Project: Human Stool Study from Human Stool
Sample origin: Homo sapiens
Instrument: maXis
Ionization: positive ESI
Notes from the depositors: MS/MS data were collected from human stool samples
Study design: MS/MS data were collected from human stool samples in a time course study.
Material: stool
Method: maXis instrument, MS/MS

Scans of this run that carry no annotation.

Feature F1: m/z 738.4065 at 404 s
180.1017,100;
434.2320,23;
181.1049,18;
305.1880,15;
435.2373,12;
302.1339,9;
293.1847,8;
303.1276,8;
155.0683,7;
210.1106,6;
111.0451,5;
252.0786,5;
437.1636,4;
593.3045,4;
275.1684,4;
308.2006,4;
436.2387,4;
198.0883,4;
735.3929,4;
129.0996,4;
307.1877,4;
400.2182,4;
173.1269,4;
369.1868,3;
590.2388,3;
738.4103,3;
270.1237,3;
309.1501,3;
522.2169,3;
143.1163,3;
433.1617,3;
274.8750,3;
332.0934,3;
419.1700,3;
303.1599,3;
349.1235,3

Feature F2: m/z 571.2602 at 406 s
180.1006,100;
181.1053,43;
155.0675,39;
449.1524,26;
182.1076,25;
201.0956,24;
125.0581,23;
328.0858,20;
126.0892,20;
223.1405,19;
326.1573,18;
513.2956,18;
557.2333,18;
299.1435,16;
464.2495,15;
121.0685,15;
329.1257,15;
431.7246,15;
255.2048,15;
123.0500,14;
136.0845,14;
305.0883,14;
392.2135,14;
329.0832,14;
507.2315,14;
293.1846,14;
167.1420,13;
279.2354,13;
303.0883,13;
287.1406,13;
399.2202,13;
182.0358,13;
263.1750,13;
349.2174,13;
140.0385,13;
162.1032,13

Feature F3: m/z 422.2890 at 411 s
124.0388,100;
422.2883,35;
295.1422,30;
155.1423,22;
296.1432,17;
125.0432,17;
182.1252,17;
278.1828,17;
107.0858,15;
133.1055,13;
130.0620,12;
232.1390,11;
193.1559,11;
183.1260,11;
155.0646,11;
105.0697,11;
231.1414,11;
235.1270,10;
345.2462,10;
121.0967,10;
179.0886,10;
180.0990,10;
137.0529,9;
150.0948,9;
297.1257,9;
109.0995,8;
153.0667,8;
212.1101,8;
241.1363,8;
343.1827,8;
166.0876,7;
343.1368,7;
187.1039,7;
236.1546,7;
238.0516,7;
135.1121,7

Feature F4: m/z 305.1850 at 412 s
149.0952,100;
180.1013,22;
150.0995,13;
121.1005,12;
151.1079,10;
106.0705,9;
134.0931,8;
203.1474,8;
138.0869,8;
131.0824,8;
159.0373,8;
105.0686,8;
95.0848,7;
137.0741,7;
200.0907,7;
136.1054,7;
213.0973,7;
123.1244,6;
117.0196,6;
159.1214,6;
177.0897,6;
147.0757,6;
276.1087,6;
143.0894,6;
108.0834,6;
165.0465,6;
230.1117,6;
241.1596,6;
93.0730,6;
121.0620,6;
122.0918,6;
144.0851,6;
229.1929,6;
56.9599,6;
275.1616,6;
90.0668,6

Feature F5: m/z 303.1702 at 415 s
180.0997,100;
149.0944,82;
170.0702,36;
198.0638,25;
131.0462,23;
120.0801,22;
124.0732,21;
96.0766,19;
138.0918,19;
134.0563,15;
226.0472,15;
124.0281,14;
131.0879,13;
162.0926,13;
149.1217,13;
153.0521,13;
203.0880,13;
284.2470,13;
92.0566,12;
171.0737,12;
126.0448,12;
216.0745,12;
223.1219,12;
133.8723,12;
163.1504,12;
161.0553,12;
224.1207,12;
239.1145,12;
137.0928,11;
159.1144,11;
203.1305,11;
282.0695,11;
132.0870,11;
142.0844,11;
150.0693,11;
164.0674,11

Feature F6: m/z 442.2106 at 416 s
442.2093,100;
325.1491,34;
317.1224,30;
188.0706,29;
313.1485,28;
126.0914,26;
202.0860,25;
297.1262,24;
169.1016,23;
149.1223,23;
203.0880,22;
241.1897,22;
130.0601,22;
286.1348,21;
159.1153,21;
147.1211,21;
181.1130,21;
149.0939,20;
143.0838,20;
146.0579,20;
161.1272,20;
316.1613,20;
318.1305,20;
377.1154,19;
287.1970,19;
314.1467,19;
161.0592,18;
177.1004,18;
301.2227,18;
349.1449,17;
285.1178,16;
257.7560,16;
110.0696,15;
189.0773,15;
326.2079,15;
203.1413,15

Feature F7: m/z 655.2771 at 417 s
655.2749,100;
596.2584,5;
180.1002,4;
652.4265,3;
412.1278,3;
328.1711,3;
525.2307,3;
44.9585,3;
287.1398,3;
279.1019,2;
155.0735,2;
321.1342,2;
231.1135,2;
194.1140,2;
287.0994,2;
299.1107,2;
501.2173,2;
514.1793,2;
597.2808,2;
327.1689,2;
260.1134,2;
212.1149,2;
484.1647,2;
146.0579,2;
148.0755,2;
400.3971,2;
363.1538,2;
388.1563,2;
653.4171,2;
260.1359,2;
433.1056,2;
510.8620,2;
524.2396,2;
329.1721,2;
553.2933,2;
285.1392,2

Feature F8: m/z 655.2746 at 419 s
655.2778,100;
180.1021,9;
155.0716,6;
428.2626,5;
168.0927,4;
448.1998,4;
121.0940,4;
596.2560,4;
361.1965,4;
498.2179,4;
353.1402,3;
403.1661,3;
371.1772,3;
335.0375,3;
343.1508,3;
118.0713,3;
171.0217,3;
499.2169,3;
652.1217,3;
283.0770,3;
315.1721,3;
482.0238,3;
593.2316,3;
608.8695,3;
522.1737,3;
157.1130,3;
166.0517,3;
197.1047,3;
416.2095,3;
589.4227,3;
621.3221,3;
133.0823,3;
495.2563,3;
550.2273,3;
140.0739,3;
261.9954,3

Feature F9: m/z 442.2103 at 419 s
442.2114,100;
317.1273,47;
168.1031,34;
313.1518,32;
202.0828,32;
166.0833,22;
325.1605,21;
189.0728,21;
209.0975,20;
297.1259,18;
108.0802,18;
281.0908,18;
135.1217,18;
146.0569,17;
130.0626,17;
149.0956,17;
183.1211,17;
159.1101,16;
188.0673,16;
420.2168,16;
425.2690,16;
315.1804,15;
318.1195,14;
109.1006,14;
299.1656,14;
189.1047,14;
264.0780,14;
240.2315,13;
314.1573,13;
147.0647,13;
98.0558,13;
131.0834,12;
131.1061,12;
271.2212,12;
197.1298,12;
105.0679,12

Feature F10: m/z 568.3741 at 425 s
443.2878,100;
568.3752,74;
444.2942,29;
155.0702,11;
259.1781,7;
136.1077,7;
213.1322,6;
180.0993,6;
303.1784,5;
126.0881,5;
264.1962,5;
254.0451,4;
445.2927,4;
442.2820,4;
466.2347,4;
277.2042,4;
382.1377,4;
239.8618,4;
549.2420,4;
156.0805,3;
276.1994,3;
141.0503,3;
178.0879,3;
109.8625,3;
136.0683,3;
266.2174,3;
448.1677,3;
313.1104,3;
152.1105,3;
262.1367,3;
401.4714,3;
444.2418,3;
107.0823,3;
502.2185,3;
208.0651,3;
293.2209,3

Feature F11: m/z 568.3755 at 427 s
443.2899,100;
568.3740,41;
444.2920,34;
180.1016,20;
155.0671,15;
259.1777,14;
130.0636,11;
168.0942,11;
159.0674,10;
552.3629,10;
173.0801,9;
181.1038,9;
470.2693,9;
166.0828,9;
343.2221,8;
136.1107,8;
301.2053,8;
371.2630,8;
264.1902,8;
429.1472,7;
303.1728,7;
320.2148,7;
475.3349,7;
49.9223,7;
217.0531,7;
329.2087,7;
457.1873,7;
260.1475,7;
308.1002,7;
396.2195,7;
125.0640,7;
267.0599,7;
566.3538,7;
270.2019,7;
134.0931,7;
151.1168,7

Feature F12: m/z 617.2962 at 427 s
148.0746,100;
615.1804,93;
166.0883,63;
273.1590,31;
301.1570,27;
283.1413,24;
150.0953,15;
180.1005,15;
299.1361,15;
587.2621,13;
149.0758,12;
617.3016,12;
126.0858,11;
155.0660,11;
111.0442,11;
303.1653,11;
315.1765,10;
265.1368,10;
556.1595,10;
573.2048,10;
167.0840,10;
550.3232,10;
150.0533,9;
282.1294,9;
615.3250,9;
357.2284,9;
202.1131,9;
327.1298,9;
438.0628,9;
281.1687,9;
409.2473,9;
181.0977,9;
293.1862,9;
447.1962,9;
557.1490,9;
357.0430,9

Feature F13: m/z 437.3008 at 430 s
144.0795,100;
276.1946,54;
340.2247,51;
339.2254,50;
204.1711,47;
267.2072,41;
135.1162,36;
194.1210,31;
277.2002,29;
145.0967,28;
437.3047,28;
149.0968,28;
119.0819,25;
168.1020,25;
339.2655,24;
269.2048,23;
130.0636,23;
171.0976,22;
311.1335,22;
303.1718,22;
199.1510,21;
275.2138,21;
253.1917,21;
205.0173,20;
399.3516,20;
132.0831,20;
285.1626,20;
141.0506,19;
237.1054,19;
300.1370,18;
321.2155,17;
165.1385,16;
201.1674,16;
248.1051,16;
138.0954,16;
251.1204,16

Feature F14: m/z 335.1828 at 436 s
193.0837,100;
335.1833,70;
205.1002,26;
151.0350,23;
109.1013,23;
151.0778,23;
105.0728,21;
211.8544,19;
177.0844,19;
143.0395,19;
203.1163,18;
236.1330,18;
165.0885,17;
289.2115,16;
203.0823,16;
229.1930,16;
139.0383,15;
147.0782,15;
168.0504,15;
180.1017,15;
211.1057,15;
225.1126,15;
160.0541,15;
169.0595,15;
121.0620,14;
125.0552,14;
135.0454,14;
164.1489,14;
201.1409,14;
108.0884,14;
142.0726,14;
205.0838,14;
121.0849,14;
129.0682,14;
123.0383,14;
234.0757,14

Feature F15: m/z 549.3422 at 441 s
180.1011,100;
257.1644,44;
134.0954,25;
181.1044,11;
258.1655,6;
150.0926,6;
305.1859,5;
132.0797,5;
133.0871,3;
424.2592,3;
245.1598,2;
299.1693,2;
138.0896,2;
182.1092,2;
120.0803,2;
126.0898,2;
124.0746,2;
300.1788,2;
121.0873,2;
547.3411,1;
255.1456,1;
162.0864,1;
301.1885,1;
315.1730,1;
118.0660,1;
425.2610,1;
458.2811,1;
147.1166,1;
135.1037,1;
549.3484,1;
222.0659,1;
242.1416,1;
322.0954,1;
420.2271,1;
452.3092,1;
336.1636,1

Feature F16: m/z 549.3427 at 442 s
180.1008,100;
257.1631,41;
134.0967,25;
181.1026,13;
258.1639,7;
300.1841,7;
126.0888,7;
424.2550,6;
299.1698,6;
301.1882,5;
547.3628,5;
124.0735,5;
295.1336,5;
245.1646,5;
318.2047,5;
158.1061,5;
132.0808,5;
305.1781,4;
547.3324,4;
549.3489,4;
533.2950,4;
106.0650,4;
259.1826,4;
425.2650,4;
133.0605,4;
164.0644,4;
240.1391,3;
162.0916,3;
293.2118,3;
135.1038,3;
213.1350,3;
276.1813,3;
422.2898,3;
197.1409,3;
426.2719,3;
400.2392,3

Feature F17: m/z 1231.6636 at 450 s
635.3112,100;
1231.6654,55;
510.2284,47;
636.3153,39;
511.2298,18;
456.2176,17;
367.1519,13;
637.3197,9;
349.1435,8;
331.1347,7;
155.0700,6;
457.2204,4;
939.4943,4;
350.1451,4;
466.2373,4;
928.4935,3;
927.4909,3;
385.1456,3;
633.2985,3;
173.0819,3;
180.1006,3;
1229.6621,3;
508.2182,3;
634.2972,3;
305.1839,2;
638.3307,2;
512.2363,2;
474.2245,2;
653.3217,2;
403.1594,2;
343.1326,2;
528.2338,2;
591.3148,2;
368.1556,2;
332.1367,2;
205.1094,2

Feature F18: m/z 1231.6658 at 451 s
635.3132,100;
1231.6716,56;
510.2278,47;
636.3167,40;
456.2182,18;
511.2328,16;
349.1414,13;
367.1569,10;
637.3146,9;
155.0688,7;
331.1299,5;
457.2162,4;
180.0984,4;
633.2994,4;
205.1073,3;
173.0789,3;
619.3542,3;
350.1479,3;
403.1568,3;
940.4734,3;
385.1491,3;
1229.6589,2;
641.3331,2;
528.2374,2;
1229.6382,2;
639.3007,2;
927.4794,2;
512.2332,2;
638.3062,2;
634.2962,2;
199.0931,2;
466.2346,2;
327.1649,2;
368.1574,2;
110.0700,2;
141.0444,2

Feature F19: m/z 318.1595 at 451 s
180.1000,100;
206.0475,81;
242.0698,46;
224.0582,43;
134.0971,23;
138.0899,22;
181.1091,22;
162.0920,13;
120.0800,13;
126.0920,12;
136.1079,11;
159.1166,11;
137.0278,10;
189.1287,10;
222.0425,10;
257.2205,10;
228.0422,10;
240.0531,10;
64.9061,9;
204.0313,9;
216.0735,8;
225.0613,8;
105.0709,8;
107.0747,8;
201.1214,8;
105.0354,8;
164.0345,8;
252.0724,8;
166.0954,8;
152.0367,8;
236.1364,8;
246.0472,8;
145.1131,8;
203.1449,8;
123.0417,7;
249.1898,7

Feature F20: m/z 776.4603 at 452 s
180.1015,100;
484.2806,83;
359.1960,27;
485.2845,22;
181.1044,10;
305.1858,9;
303.1703,6;
360.1992,5;
486.2853,4;
304.1740,3;
126.0921,3;
470.2561,2;
306.1846,2;
182.1088,2;
345.1805,1;
155.0708,1;
191.0901,1;
138.0924,1;
299.1751,1;
341.2001,1;
178.0874,1;
150.0901,1;
168.1082,1;
426.2579,1

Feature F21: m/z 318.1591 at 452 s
180.1016,100;
224.0597,54;
206.0495,46;
121.0890,35;
181.1056,33;
242.0666,30;
145.1035,24;
161.0704,20;
159.1196,18;
222.0621,18;
164.0345,16;
126.0889,15;
199.1171,15;
214.0388,15;
232.1549,14;
213.1644,14;
131.0903,13;
211.0540,13;
67.0843,13;
138.0898,13;
267.1136,13;
137.0612,13;
146.0316,13;
178.0462,13;
301.2506,13;
257.0802,12;
120.0770,12;
152.1132,12;
197.0854,12;
120.9310,12;
175.1484,12;
217.2058,12;
222.0396,12;
105.0721,11;
147.0821,11;
91.0790,11

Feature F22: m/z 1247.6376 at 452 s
651.2848,100;
652.2852,45;
653.2870,17;
155.0696,12;
650.2831,9;
649.2866,9;
654.2830,5;
1247.6436,4;
173.0799,4;
526.2020,3;
655.2807,3;
213.1097,3;
180.1012,3;
472.1898,3;
472.1958,3;
651.5800,2;
205.1045,2;
141.0532,2;
125.0604,2;
365.1163,2;
315.1702,2;
199.0946,2;
525.1945,2;
650.3675,2;
510.2381,1;
656.2937,1;
653.3802,1;
181.1039,1;
473.1905,1;
347.1088,1;
306.1848,1;
1160.9727,1;
400.1013,1;
229.1120,1;
249.1371,1;
204.0891,1

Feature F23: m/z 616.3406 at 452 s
315.1677,100;
202.0836,58;
327.1681,28;
148.0727,14;
180.1005,14;
316.1702,10;
367.1586,4;
349.1436,4;
203.0850,3;
328.1705,2;
181.1032,2;
331.1319,2;
325.1533,2;
510.2246,2;
283.1715,1;
305.1880,1;
184.0703,1;
313.1530,1;
456.2195,1

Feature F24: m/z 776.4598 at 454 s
180.1012,100;
484.2801,92;
485.2837,30;
359.1954,25;
305.1843,14;
181.1037,12;
303.1690,10;
486.2867,6;
360.1982,5;
126.0913,4;
304.1722,3;
306.1905,3;
181.1404,2;
155.0697,2;
413.2696,2;
359.2523,2;
130.0681,2;
470.2561,2;
386.2256,2;
173.0804,2;
486.1982,1;
120.0815,1;
299.1744,1;
487.2874,1;
194.1156,1;
414.2708,1;
129.1042,1;
182.1058,1;
383.2266,1;
162.0922,1;
305.2319,1;
359.2853,1;
387.2292,1;
205.1058,1;
259.1384,1;
482.2675,1

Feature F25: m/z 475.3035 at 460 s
475.2996,100;
149.0969,25;
165.0901,21;
191.1048,21;
135.0871,16;
151.0756,13;
427.3211,13;
405.2310,11;
123.0793,11;
180.1020,10;
473.2777,10;
144.0762,10;
381.3075,9;
215.1860,9;
291.1960,9;
167.0737,9;
150.1310,9;
226.1787,8;
97.0643,8;
173.0710,8;
147.1171,8;
318.2049,8;
420.2909,8;
127.0736,8;
195.1366,8;
427.1362,8;
203.1434,8;
306.1102,8;
159.1212,8;
111.0471,8;
151.1536,8;
219.0286,8;
281.1822,8;
285.2298,8;
189.1341,7;
221.0809,7

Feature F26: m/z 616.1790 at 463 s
616.1801,100;
557.1649,43;
558.1641,14;
333.2024,13;
614.1790,9;
315.1706,8;
155.0711,8;
327.1720,7;
559.1741,6;
202.0826,5;
335.2164,5;
555.1763,5;
305.1674,4;
357.2807,4;
275.1750,4;
417.2201,4;
498.1524,4;
148.0763,4;
181.0959,4;
261.1894,3;
109.0308,3;
254.0847,3;
411.1918,3;
584.3827,3;
278.2269,3;
113.0819,3;
180.1022,3;
200.9973,3;
316.1235,3;
468.2804,3;
431.3246,3;
209.1828,3;
327.2140,3;
490.2635,3;
547.2969,3;
380.2371,3

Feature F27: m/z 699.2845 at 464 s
699.2862,100;
308.1259,44;
563.2629,30;
562.2578,23;
415.2807,15;
180.1008,13;
309.1299,9;
137.0273,9;
155.0747,7;
564.2659,7;
406.2038,6;
305.1764,6;
357.2852,5;
217.0709,5;
309.2379,5;
394.2162,5;
129.0974,4;
204.0353,4;
410.1490,4;
168.1010,4;
303.1629,4;
570.2443,4;
337.1233,4;
416.2808,4;
325.6840,4;
363.1472,4;
372.1678,4;
333.1990,4;
602.5638,4;
118.9694,4;
372.2023,4;
391.2766,4;
502.1856,4;
333.2608,3;
255.1459,3;
268.0434,3

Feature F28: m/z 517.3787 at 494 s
517.3826,100;
515.3691,19;
499.3382,13;
515.3202,9;
455.3434,8;
351.1042,8;
149.0983,8;
434.2222,8;
311.1868,7;
194.1306,7;
205.1615,7;
363.2491,7;
487.3790,7;
189.1623,7;
411.2047,7;
184.0722,6;
185.0960,6;
243.0933,6;
497.3277,6;
245.0715,6;
287.0999,6;
146.1567,6;
279.1589,5;
170.1186,5;
326.1869,5;
360.9889,5;
180.1014,5;
248.1588,5;
358.7699,5;
167.1111,5;
487.4558,5;
153.9403,5;
501.3365,5;
297.1730,5;
169.0779,5;
120.0708,5

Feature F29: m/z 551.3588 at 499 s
180.1010,100;
136.1118,71;
259.1785,51;
181.1049,17;
426.2720,14;
260.1839,14;
137.1144,7;
182.1075,6;
315.1285,6;
305.1859,6;
134.0953,5;
301.1950,5;
124.0771,5;
427.2785,5;
549.3660,5;
303.1715,5;
339.2386,5;
300.1878,4;
375.1783,4;
257.1141,4;
509.3276,4;
245.1521,4;
138.0895,4;
306.1901,4;
121.0914,4;
120.0799,4;
145.1050,4;
126.0927,4;
302.1905,3;
63.9647,3;
381.3387,3;
263.1581,3;
122.0922,3;
219.1317,3;
424.2509,3;
136.1403,3

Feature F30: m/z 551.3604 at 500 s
180.1014,100;
136.1118,42;
259.1814,42;
181.1026,10;
426.2723,9;
260.1823,8;
301.1943,6;
121.0888,6;
124.0743,5;
137.1125,5;
189.1623,4;
257.1089,4;
453.3206,4;
317.2222,4;
259.2214,4;
161.0997,4;
395.3185,4;
191.1770,4;
303.1697,4;
149.1306,3;
190.1653,3;
321.0638,3;
510.3767,3;
427.2620,3;
549.3448,3;
549.3596,3;
96.0780,3;
47.9838,3;
300.1801,3;
227.1905,3;
173.1272,3;
263.1599,3;
315.1658,3;
238.2426,3;
152.0716,3;
509.3102,3
